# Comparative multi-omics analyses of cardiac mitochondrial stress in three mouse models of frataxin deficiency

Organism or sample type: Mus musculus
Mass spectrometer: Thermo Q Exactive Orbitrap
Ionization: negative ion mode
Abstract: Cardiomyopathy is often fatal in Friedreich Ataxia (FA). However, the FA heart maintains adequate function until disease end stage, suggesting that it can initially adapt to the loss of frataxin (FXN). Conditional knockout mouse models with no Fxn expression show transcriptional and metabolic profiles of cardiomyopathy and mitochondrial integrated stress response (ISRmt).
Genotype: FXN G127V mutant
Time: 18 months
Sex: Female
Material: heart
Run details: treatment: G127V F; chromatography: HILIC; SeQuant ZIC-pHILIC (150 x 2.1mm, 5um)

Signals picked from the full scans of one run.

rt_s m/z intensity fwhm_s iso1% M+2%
485 221.012 4.3e5 15 10 -
486 89.024 2.8e8 11 4 1
486 277.024 4.4e5 20 9 -
486 307.035 3.5e5 15 11 -
486 261.046 3.0e5 21 - -
487 179.056 1.0e6 14 - -
487 233.078 2.7e5 16 - -
487 269.054 2.7e5 16 - -
487 146.082 2.3e5 14 - -
488 89.024 3.3e8 11 3 1
488 117.019 1.2e6 10 - -
488 171.027 7.6e5 25 6 -
488 125.001 3.9e5 17 - -
488 71.014 2.5e5 17 - -
490 296.073 2.6e5 17 - -
491 89.001 6.3e5 9 - -
492 103.040 2.0e6 32 - -
492 89.027 1.7e6 17 - -
492 116.072 9.7e5 5 - -
492 89.028 6.9e5 17 - -
492 247.013 5.7e5 27 10 -
492 89.030 2.9e5 21 - -
493 89.029 4.3e5 18 - -
493 89.018 2.7e5 17 - -
493 231.036 2.5e5 27 - -
495 87.009 8.7e5 141 - -
495 88.909 2.2e5 21 - -
496 89.047 7.1e5 7 - -
496 182.049 3.3e5 11 - -
496 201.053 2.1e5 12 - -
497 109.004 3.9e6 6 - -
497 165.077 8.9e5 12 9 -
497 89.003 4.8e5 10 - -
498 151.015 1.6e6 112 - -
498 99.009 3.1e5 102 - -
499 142.998 2.7e5 7 - -
501 133.052 3.0e5 32 - -
502 116.072 4.1e6 16 6 -
502 151.026 5.6e5 5 - -
506 114.056 3.7e6 15 6 1
506 117.019 1.2e6 20 - -
506 253.031 1.8e5 34 - -
507 152.002 1.7e5 16 - -
508 89.024 8.4e7 18 - -
508 254.015 1.8e6 28 7 3
508 236.005 5.9e5 27 9 -
509 130.087 4.7e5 26 - -
510 89.047 2.1e5 6 - -
512 151.026 1.6e6 12 6 -
512 151.061 3.2e5 16 7 -
512 214.022 2.9e5 18 5 -
517 109.004 3.8e6 122 - -
517 117.019 1.1e6 11 - -
517 287.161 4.2e5 15 15 -
518 146.966 1.8e6 20 - -
519 219.977 2.2e5 21 - -
520 130.051 1.8e5 10 9 -
522 114.020 2.3e5 10 - -
522 143.991 1.6e5 27 - -
524 155.010 2.2e5 12 - -
526 89.024 4.0e7 15 4 -
526 223.093 1.7e5 12 - -
529 206.103 1.9e5 13 - -
530 220.119 3.8e6 13 10 1
530 218.140 3.2e5 13 10 -
530 196.074 1.9e5 15 - -
531 146.082 1.8e6 13 6 -
533 208.986 2.9e5 17 7 31
533 142.998 2.4e5 17 - -
534 144.030 4.9e5 15 - -
535 126.020 3.8e5 17 6 -
536 146.046 9.7e5 15 6 -
536 222.134 3.5e5 10 10 -
536 199.072 1.8e5 13 10 -
539 299.092 5.3e5 18 9 5
540 141.017 2.9e6 99 5 -
540 217.003 2.8e6 84 7 1
540 180.067 1.4e6 15 - -
540 226.996 1.0e6 28 7 31
540 129.019 9.7e5 86 - -
540 173.009 3.4e5 26 - -
540 96.970 3.1e5 28 - -
540 233.030 2.3e5 23 - -
541 89.024 2.9e7 13 - -
542 92.975 2.5e5 723 - -
542 166.072 1.9e5 17 - -
544 180.088 9.7e6 17 7 1
544 156.043 3.9e5 13 6 33
544 120.066 2.2e5 16 - -
546 299.006 2.7e5 39 - -
546 174.992 2.3e5 47 - -
546 283.028 1.8e5 35 16 12
546 202.026 1.7e5 52 - -
547 201.025 1.6e6 84 - -
547 102.020 1.3e6 15 3 -
547 126.905 3.7e5 25 - -
547 203.023 2.2e5 86 - -
549 124.991 2.6e6 16 2 5
549 189.040 2.0e6 15 8 1
549 157.036 8.8e5 5 - -
